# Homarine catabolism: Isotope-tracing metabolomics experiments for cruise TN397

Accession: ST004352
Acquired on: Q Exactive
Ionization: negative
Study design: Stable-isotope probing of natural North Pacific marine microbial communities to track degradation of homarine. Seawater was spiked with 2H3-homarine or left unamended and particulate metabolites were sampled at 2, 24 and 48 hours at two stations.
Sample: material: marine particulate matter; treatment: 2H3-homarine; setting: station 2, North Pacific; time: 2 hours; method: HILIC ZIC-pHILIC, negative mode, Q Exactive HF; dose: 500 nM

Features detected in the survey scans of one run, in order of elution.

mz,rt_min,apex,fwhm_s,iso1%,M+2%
229.0844,21.70,4.8e4,6,-,-
124.0394,21.70,4.8e4,9,-,-
107.0492,21.73,4.6e4,11,-,-
132.0387,21.73,4.5e4,24,-,-
96.9590,21.76,4.1e5,4,-,-
82.9599,21.76,6.2e4,21,-,-
172.0510,21.76,5.4e4,39,-,-
61.0362,21.81,9.1e4,21,-,-
61.0174,21.82,3.6e5,11,-,-
207.0885,21.84,4.8e4,31,-,-
61.0087,21.86,1.8e5,8,-,-
115.0390,21.86,1.6e5,39,-,-
174.0667,21.86,1.1e5,15,-,-
61.0431,21.86,5.4e4,18,-,-
218.1048,21.86,4.4e4,9,-,-
98.9657,21.87,4.3e5,72,-,-
202.0731,21.87,1.6e5,11,-,-
149.0542,21.87,6.7e4,22,-,-
119.0353,21.87,6.3e4,24,-,-
199.0621,21.87,5.6e4,23,-,-
176.0573,21.87,4.5e4,12,-,-
76.9869,21.89,4.8e5,14,-,-
126.0663,21.89,5.1e4,5,-,-
190.0618,21.89,4.8e4,10,-,-
213.0737,21.90,9.2e4,12,-,-
61.0271,21.92,1.0e5,17,-,-
214.0807,21.92,7.7e4,29,-,-
93.0447,21.92,7.2e4,16,-,-
185.0462,21.92,5.4e4,13,-,-
228.0699,21.92,4.8e4,33,-,-
216.0890,21.93,1.2e5,8,-,-
151.0617,21.93,1.1e5,50,-,-
143.0355,21.93,8.4e4,12,-,-
203.0572,21.93,7.4e4,9,-,-
93.0195,21.93,6.4e4,28,-,-
66.0166,21.93,6.3e4,8,-,-
232.0840,21.93,5.4e4,33,-,-
167.0568,21.93,5.3e4,12,-,-
225.0891,21.93,4.7e4,9,-,-
192.0775,21.93,4.7e4,15,-,-
61.0175,21.95,4.6e5,5,-,-
283.2646,21.95,5.4e4,36,-,-
263.9120,21.95,5.1e4,6,-,-
82.9599,21.95,4.9e4,8,-,-
103.0390,22.00,6.4e4,60,-,-
196.0625,22.00,4.8e4,28,-,-
96.9590,22.04,3.7e5,5,-,-
272.9248,22.06,4.4e4,9,-,-
150.0301,22.07,1.3e5,21,-,-
92.0130,22.07,6.0e4,69,-,-
126.0187,22.07,4.9e4,16,-,-
134.0544,22.07,4.4e4,7,-,-
126.0299,22.09,1.0e5,45,-,-
107.0369,22.09,8.4e4,8,-,-
200.0939,22.09,7.0e4,75,-,-
225.0893,22.09,6.4e4,21,-,-
68.0243,22.09,6.3e4,62,-,-
146.0464,22.09,4.8e4,18,-,-
61.0088,22.11,1.8e5,22,-,-
93.0276,22.11,6.2e4,78,-,-
175.0620,22.12,4.0e5,25,-,-
84.0192,22.12,2.3e5,18,-,-
133.0398,22.12,2.3e5,40,-,-
177.0777,22.12,1.9e5,40,-,-
140.0456,22.12,1.8e5,9,-,-
120.0193,22.12,1.7e5,35,-,-
100.0393,22.12,1.5e5,23,-,-
193.0727,22.12,1.5e5,5,-,-
117.0197,22.12,1.4e5,8,-,-
161.0826,22.12,1.3e5,10,-,-
198.0782,22.12,1.2e5,25,-,-
159.0305,22.12,1.2e5,11,-,-
61.0359,22.12,1.2e5,52,-,-
110.0237,22.12,1.2e5,42,-,-
147.0304,22.12,1.2e5,10,-,-
154.0614,22.12,1.0e5,27,-,-
205.0728,22.12,1.0e5,13,-,-
158.0352,22.12,9.6e4,26,-,-
135.0191,22.12,8.9e4,10,-,-
137.0541,22.12,8.7e4,8,-,-
204.0887,22.12,8.6e4,32,-,-
119.0353,22.12,8.0e4,12,-,-
141.0661,22.12,8.0e4,5,-,-
176.0460,22.12,7.8e4,55,-,-
112.0030,22.12,7.5e4,21,-,-
109.9410,22.12,6.7e4,18,-,-
148.0620,22.12,6.6e4,36,-,-
155.0454,22.12,6.5e4,42,-,-
182.0566,22.12,6.4e4,8,-,-
180.0773,22.12,6.4e4,56,-,-
121.0591,22.12,5.5e4,43,-,-
230.1048,22.12,5.4e4,20,-,-
167.0568,22.12,5.2e4,17,-,-
176.0824,22.12,5.0e4,30,-,-
211.0736,22.12,4.9e4,7,-,-
112.0506,22.12,4.9e4,62,-,-
178.0729,22.12,4.9e4,6,-,-
135.0384,22.12,4.5e4,8,-,-
61.0021,22.14,1.2e5,9,-,-
228.0890,22.14,7.9e4,23,-,-
